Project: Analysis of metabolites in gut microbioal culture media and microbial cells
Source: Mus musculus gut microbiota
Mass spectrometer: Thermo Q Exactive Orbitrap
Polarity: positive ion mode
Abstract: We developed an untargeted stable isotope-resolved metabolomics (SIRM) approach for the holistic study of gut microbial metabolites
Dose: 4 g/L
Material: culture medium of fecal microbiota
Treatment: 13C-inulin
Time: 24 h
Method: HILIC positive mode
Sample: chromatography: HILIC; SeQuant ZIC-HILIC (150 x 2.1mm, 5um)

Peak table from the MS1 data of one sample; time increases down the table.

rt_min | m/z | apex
2.25 | 339.3446 | 3.4e6
2.25 | 287.1499 | 3.4e6
2.25 | 286.1942 | 2.9e6
2.25 | 397.1818 | 2.9e6
2.25 | 188.1280 | 2.6e6
2.25 | 322.1759 | 2.5e6
2.25 | 109.1015 | 2.4e6
2.25 | 251.1850 | 2.4e6
2.25 | 319.1902 | 2.0e6
2.25 | 211.1329 | 2.0e6
2.25 | 284.1874 | 2.0e6
2.25 | 259.1647 | 1.7e6
2.25 | 218.1660 | 1.7e6
2.25 | 200.1281 | 1.7e6
2.25 | 177.0910 | 1.5e6
2.25 | 192.1415 | 1.4e6
2.25 | 209.1535 | 1.4e6
2.25 | 576.3490 | 1.2e6
2.25 | 253.1795 | 1.2e6
2.25 | 183.1014 | 1.2e6
2.25 | 319.1648 | 1.1e6
2.25 | 137.0961 | 1.1e6
2.25 | 267.1589 | 1.0e6
2.25 | 271.1649 | 1.0e6
2.25 | 197.1535 | 9.8e5
2.25 | 213.1482 | 9.4e5
2.25 | 111.0807 | 9.3e5
2.25 | 139.1117 | 9.0e5
2.25 | 424.3051 | 8.6e5
2.25 | 321.1806 | 7.9e5
2.25 | 265.1544 | 7.9e5
2.25 | 421.2802 | 7.8e5
2.28 | 534.2910 | 6.6e6
2.28 | 291.1700 | 6.1e6
2.28 | 328.2226 | 5.8e6
2.28 | 635.3383 | 4.3e6
2.28 | 358.1756 | 2.1e6
2.28 | 302.1959 | 1.9e6
2.28 | 304.1321 | 1.6e6
2.28 | 328.1863 | 1.5e6
2.28 | 473.2749 | 1.5e6
2.28 | 415.1743 | 1.4e6
2.28 | 142.0264 | 1.3e6
2.28 | 208.0823 | 1.2e6
2.28 | 411.2602 | 1.2e6
2.28 | 385.2441 | 1.1e6
2.28 | 416.2683 | 1.1e6
2.28 | 170.1175 | 9.6e5
2.28 | 325.1865 | 9.0e5
2.30 | 426.3207 | 7.9e6
2.30 | 360.6866 | 7.0e6
2.30 | 414.2526 | 7.0e6
2.30 | 550.2608 | 6.4e6
2.30 | 578.2805 | 4.5e6
2.30 | 213.1230 | 4.3e6
2.30 | 397.2072 | 4.2e6
2.30 | 412.2367 | 3.9e6
2.30 | 571.2711 | 3.8e6
2.30 | 208.0460 | 3.8e6
2.30 | 440.2495 | 3.5e6
2.30 | 445.2580 | 3.5e6
2.30 | 397.2188 | 3.4e6
2.30 | 500.2341 | 3.2e6
2.30 | 253.1658 | 2.9e6
2.30 | 180.0873 | 2.8e6
2.30 | 720.3651 | 2.7e6
2.30 | 413.2497 | 2.6e6
2.30 | 344.2275 | 2.5e6
2.30 | 307.1704 | 2.2e6
2.30 | 475.2211 | 2.2e6
2.30 | 312.1912 | 2.1e6
2.30 | 257.1492 | 1.9e6
2.30 | 449.2053 | 1.9e6
2.30 | 425.7419 | 1.9e6
2.30 | 300.2012 | 1.8e6
2.30 | 388.2536 | 1.7e6
2.30 | 247.1073 | 1.6e6
2.30 | 178.0806 | 1.6e6
2.30 | 433.1634 | 1.5e6
2.30 | 358.1965 | 1.5e6
2.30 | 343.2950 | 1.4e6
2.30 | 604.2961 | 1.3e6
2.30 | 314.1703 | 1.3e6
2.30 | 444.2558 | 1.3e6
2.30 | 411.2344 | 1.3e6
2.30 | 534.2661 | 1.3e6
2.30 | 447.2262 | 1.2e6
2.30 | 378.2014 | 1.2e6
2.30 | 215.0848 | 1.1e6
2.30 | 568.3082 | 1.0e6
2.30 | 186.1124 | 9.9e5
2.30 | 330.2014 | 8.2e5
2.30 | 275.1587 | 8.0e5
2.32 | 281.0984 | 8.4e6
2.32 | 360.1913 | 8.3e6
2.32 | 164.0649 | 8.2e6
2.32 | 242.1132 | 7.9e6
2.32 | 219.1337 | 7.2e6
2.32 | 315.0428 | 6.1e6
2.32 | 401.2023 | 6.1e6
2.32 | 269.0894 | 5.7e6
2.32 | 291.1471 | 5.6e6
2.32 | 286.1756 | 5.2e6
2.32 | 243.1336 | 5.2e6
2.32 | 430.1658 | 4.6e6
2.32 | 194.0666 | 4.2e6
2.32 | 163.0616 | 4.2e6
2.32 | 239.1491 | 4.1e6
2.32 | 292.1502 | 4.0e6
2.32 | 233.1492 | 4.0e6
2.32 | 267.0828 | 3.9e6
2.32 | 369.2002 | 3.9e6
2.32 | 174.1124 | 3.3e6
2.32 | 291.1278 | 3.2e6
2.32 | 183.1126 | 3.2e6
2.32 | 221.1041 | 3.1e6
2.32 | 223.1107 | 3.1e6
2.32 | 217.1544 | 3.0e6
2.32 | 343.1970 | 2.9e6
2.32 | 300.1755 | 2.9e6
2.32 | 290.1437 | 2.8e6
2.32 | 269.1606 | 2.8e6
2.32 | 203.1389 | 2.7e6
2.32 | 300.1549 | 2.7e6
2.32 | 272.1600 | 2.6e6
2.32 | 431.2125 | 2.6e6
2.32 | 190.0531 | 2.5e6
2.32 | 176.1191 | 2.5e6
2.32 | 392.1479 | 2.4e6
2.32 | 204.1229 | 2.3e6
2.32 | 206.0846 | 2.3e6
2.32 | 336.1039 | 2.3e6
2.32 | 246.1444 | 2.2e6
2.32 | 288.1000 | 2.2e6
2.32 | 196.0967 | 2.2e6
2.32 | 289.1213 | 2.1e6
2.32 | 441.2335 | 2.1e6
2.32 | 283.1051 | 2.1e6
2.32 | 285.1119 | 2.1e6
2.32 | 195.1225 | 2.0e6
2.32 | 224.1137 | 2.0e6
2.32 | 274.1124 | 1.9e6
2.32 | 240.0630 | 1.9e6
2.32 | 330.1652 | 1.8e6
2.32 | 130.1137 | 1.8e6
2.32 | 245.1490 | 1.8e6
2.32 | 260.0518 | 1.7e6
2.32 | 128.1071 | 1.7e6
2.32 | 346.1867 | 1.6e6
2.32 | 294.1724 | 1.6e6
2.32 | 160.1242 | 1.6e6
2.32 | 210.1123 | 1.6e6
2.32 | 364.1611 | 1.6e6
2.32 | 156.1018 | 1.6e6
2.32 | 286.1392 | 1.5e6
2.32 | 226.0475 | 1.5e6
2.32 | 447.1635 | 1.5e6
2.32 | 173.1284 | 1.5e6
2.32 | 419.2049 | 1.5e6
2.32 | 276.1283 | 1.4e6
2.32 | 357.2125 | 1.4e6
2.32 | 417.1892 | 1.4e6
2.32 | 401.2488 | 1.3e6
2.32 | 172.0966 | 1.2e6
2.32 | 222.1071 | 1.2e6
2.32 | 272.1236 | 1.2e6
2.32 | 455.2120 | 1.2e6
2.32 | 134.0545 | 1.1e6
2.32 | 247.1108 | 1.1e6
2.32 | 515.2454 | 1.0e6
2.32 | 255.1336 | 1.0e6
2.32 | 398.2577 | 1.0e6
2.32 | 385.1714 | 1.0e6
2.32 | 210.0581 | 9.9e5
2.32 | 186.0760 | 9.6e5
2.32 | 133.1246 | 9.2e5
2.32 | 204.0689 | 8.4e5
2.32 | 251.1137 | 8.4e5
2.32 | 386.2294 | 8.3e5
2.32 | 174.0582 | 8.3e5
2.35 | 271.0961 | 8.2e6
2.35 | 190.1072 | 4.9e6
2.35 | 305.1160 | 3.7e6
2.35 | 326.1155 | 2.6e6
2.35 | 189.1233 | 2.5e6
2.35 | 279.1333 | 2.4e6
2.35 | 273.0902 | 2.2e6
2.35 | 192.0598 | 1.9e6
2.35 | 344.1808 | 1.9e6
2.35 | 270.1813 | 1.9e6
2.35 | 120.0390 | 1.6e6
2.35 | 183.0763 | 1.6e6
2.35 | 381.1871 | 1.3e6
2.35 | 230.1318 | 1.2e6
2.35 | 160.0968 | 1.2e6
2.35 | 325.0881 | 1.2e6
2.35 | 195.0761 | 1.1e6
2.35 | 167.0814 | 1.0e6
2.35 | 278.1863 | 1.0e6
2.35 | 241.1178 | 1.0e6
2.35 | 219.0972 | 9.9e5
2.35 | 236.0510 | 9.3e5
2.35 | 254.1495 | 8.9e5
2.37 | 297.2197 | 8.1e6
2.37 | 228.1445 | 7.9e6
2.37 | 279.1899 | 7.5e6
2.37 | 223.1277 | 6.8e6
2.37 | 301.2510 | 5.8e6
2.37 | 158.0811 | 5.3e6
2.37 | 149.0460 | 4.8e6
2.37 | 222.1245 | 4.6e6
2.37 | 255.0737 | 4.2e6
2.37 | 234.0354 | 4.1e6
2.37 | 225.1345 | 3.9e6
2.37 | 224.1316 | 2.9e6
2.37 | 256.0771 | 2.4e6
2.37 | 283.1324 | 2.1e6
2.37 | 175.0162 | 1.8e6
2.37 | 213.0868 | 1.8e6
2.37 | 177.0318 | 1.8e6
2.37 | 191.1110 | 1.7e6
2.37 | 172.1329 | 1.5e6
2.37 | 281.1253 | 1.4e6
2.37 | 244.1287 | 1.3e6
2.37 | 261.1436 | 1.3e6
2.37 | 233.0321 | 1.1e6
2.37 | 253.0671 | 1.1e6
2.37 | 288.1835 | 1.1e6
2.37 | 396.2413 | 9.5e5
2.37 | 318.1650 | 8.9e5
2.37 | 175.1350 | 8.8e5
2.37 | 376.1863 | 7.7e5
2.40 | 146.0269 | 8.1e6
2.40 | 208.1541 | 4.1e6
2.40 | 306.1943 | 3.8e6
2.40 | 295.1846 | 3.6e6
2.40 | 128.0706 | 3.3e6
2.40 | 148.0337 | 2.9e6
2.40 | 312.2109 | 2.8e6
2.40 | 167.1177 | 2.7e6
2.40 | 267.1654 | 2.5e6
2.40 | 262.1827 | 2.4e6
2.40 | 296.2162 | 2.4e6
2.40 | 144.1018 | 1.9e6
2.40 | 213.1592 | 1.6e6
2.40 | 282.1289 | 1.6e6
2.40 | 111.1170 | 1.4e6
2.40 | 181.1332 | 1.3e6
2.40 | 160.0425 | 1.3e6
2.40 | 175.1076 | 1.2e6
2.40 | 260.1050 | 1.1e6
2.40 | 205.1179 | 1.0e6
2.40 | 267.1448 | 1.0e6
2.40 | 156.0653 | 9.7e5
2.40 | 212.1279 | 9.6e5
2.40 | 192.0687 | 9.0e5
2.40 | 128.0981 | 8.9e5
2.40 | 300.2890 | 8.4e5
2.40 | 133.0422 | 8.3e5
2.40 | 131.0161 | 7.7e5
2.40 | 556.5284 | 7.7e5
2.42 | 261.0900 | 7.6e6
2.42 | 178.0441 | 5.2e6
2.42 | 248.2035 | 4.5e6
2.42 | 169.1334 | 4.1e6
2.42 | 176.0478 | 3.7e6
2.42 | 299.2353 | 3.7e6
2.42 | 259.0742 | 3.4e6
2.42 | 176.0374 | 3.3e6
2.42 | 266.2139 | 2.7e6
2.42 | 253.1290 | 2.4e6
2.42 | 182.0810 | 2.3e6
2.42 | 219.2053 | 2.2e6
2.42 | 314.3358 | 2.2e6
2.42 | 276.1620 | 1.9e6
2.42 | 174.0322 | 1.7e6
2.42 | 235.2002 | 1.7e6
2.42 | 247.2000 | 1.7e6
2.42 | 217.1180 | 1.6e6
2.42 | 133.0228 | 1.4e6
2.42 | 300.2476 | 1.4e6
2.42 | 283.2404 | 1.4e6
2.42 | 171.1569 | 1.4e6
2.42 | 277.1740 | 1.4e6
2.42 | 133.0147 | 1.1e6
2.42 | 315.2300 | 1.1e6
2.42 | 190.1435 | 1.0e6
2.42 | 175.0445 | 9.8e5
2.42 | 341.2364 | 9.5e5
2.42 | 153.0657 | 9.5e5
2.42 | 173.0378 | 9.3e5
2.42 | 310.3225 | 9.2e5
2.42 | 158.1174 | 8.6e5
2.42 | 234.1242 | 8.5e5
2.42 | 183.1489 | 8.1e5
2.42 | 218.2019 | 8.0e5
2.42 | 311.3257 | 8.0e5
2.42 | 217.0640 | 7.6e5
2.44 | 264.1983 | 8.2e6
2.44 | 246.1878 | 6.7e6
2.44 | 129.0561 | 4.3e6
2.44 | 242.1857 | 4.0e6
2.44 | 217.1897 | 3.1e6
2.44 | 169.1412 | 2.6e6
2.44 | 185.1282 | 2.4e6
2.44 | 171.0762 | 2.3e6
2.44 | 223.1150 | 2.3e6
2.44 | 163.0526 | 2.1e6
2.44 | 312.3292 | 2.0e6
2.44 | 316.3427 | 2.0e6
2.44 | 178.0529 | 1.9e6
2.44 | 128.1157 | 1.8e6
2.44 | 243.0794 | 1.8e6
2.44 | 239.0515 | 1.7e6
2.44 | 282.2087 | 1.7e6
2.44 | 203.1466 | 1.7e6
2.44 | 291.1002 | 1.6e6
2.44 | 174.1486 | 1.5e6
2.44 | 313.3324 | 1.5e6
2.44 | 315.3392 | 1.4e6
2.44 | 305.1705 | 1.3e6
2.44 | 298.2320 | 1.3e6
2.44 | 224.1389 | 1.1e6
2.44 | 178.0634 | 1.1e6
2.44 | 199.1791 | 1.0e6
2.44 | 70.0651 | 1.0e6
2.44 | 128.0527 | 9.8e5
2.44 | 315.0856 | 9.6e5
2.44 | 375.2228 | 9.4e5
2.44 | 187.1517 | 9.3e5
2.44 | 356.2281 | 9.3e5
2.44 | 317.3459 | 8.7e5
2.44 | 180.0596 | 8.6e5
2.44 | 413.3766 | 8.5e5
2.44 | 177.0406 | 8.3e5
2.44 | 201.1949 | 8.2e5
2.44 | 385.3452 | 8.2e5
2.44 | 158.1536 | 7.9e5
2.44 | 203.0846 | 7.8e5
2.44 | 154.0728 | 7.7e5
2.47 | 241.0581 | 4.3e6
2.47 | 357.2315 | 2.2e6
2.47 | 582.3233 | 1.4e6
2.47 | 216.1777 | 1.2e6
2.49 | 72.0815 | 6.9e6
2.49 | 89.1078 | 4.2e6
2.49 | 124.0394 | 2.7e6
2.49 | 214.0641 | 2.0e6
2.49 | 153.1021 | 1.7e6
2.49 | 199.1438 | 1.7e6
2.49 | 211.1186 | 1.6e6
2.49 | 209.1281 | 1.5e6
2.49 | 130.0594 | 1.1e6
2.49 | 110.0715 | 1.1e6
2.49 | 210.1234 | 1.1e6
2.49 | 151.0962 | 9.4e5
2.49 | 159.0763 | 8.8e5
2.52 | 211.1075 | 7.6e6
2.52 | 201.1231 | 6.3e6
2.52 | 146.1650 | 5.1e6
2.52 | 171.1126 | 5.0e6
2.52 | 270.1651 | 4.0e6
2.52 | 226.1183 | 3.9e6
2.52 | 228.1703 | 3.9e6
2.52 | 285.1340 | 3.7e6
2.52 | 252.1468 | 2.8e6
2.52 | 198.0871 | 2.5e6
2.52 | 240.1910 | 2.3e6
2.52 | 209.0918 | 2.0e6
2.52 | 276.1337 | 1.6e6
2.52 | 139.0865 | 1.6e6
2.52 | 156.1381 | 1.6e6
2.52 | 275.0624 | 1.5e6
2.52 | 125.0153 | 1.4e6
2.52 | 494.3069 | 1.1e6
2.52 | 141.1021 | 1.0e6
2.52 | 129.1386 | 1.0e6
2.52 | 462.2364 | 9.4e5
2.52 | 300.3477 | 9.2e5
2.52 | 249.1228 | 9.0e5
2.52 | 298.3410 | 8.7e5
2.52 | 198.1241 | 8.0e5
2.54 | 284.1387 | 4.7e6
2.54 | 262.1194 | 1.2e6
2.54 | 132.0655 | 1.0e6
2.54 | 114.0551 | 9.1e5
2.54 | 179.1176 | 7.7e5
2.54 | 207.0569 | 7.7e5
2.56 | 200.0939 | 4.2e6
2.56 | 277.1263 | 2.7e6
2.56 | 236.1158 | 2.7e6
2.56 | 161.0919 | 1.4e6
2.56 | 291.1754 | 1.4e6
2.56 | 259.1071 | 1.0e6
2.56 | 273.1306 | 9.3e5
2.59 | 134.0270 | 8.2e6
2.59 | 269.1060 | 5.4e6
2.59 | 214.1183 | 3.9e6
2.59 | 157.0970 | 3.8e6
2.59 | 197.0919 | 2.5e6
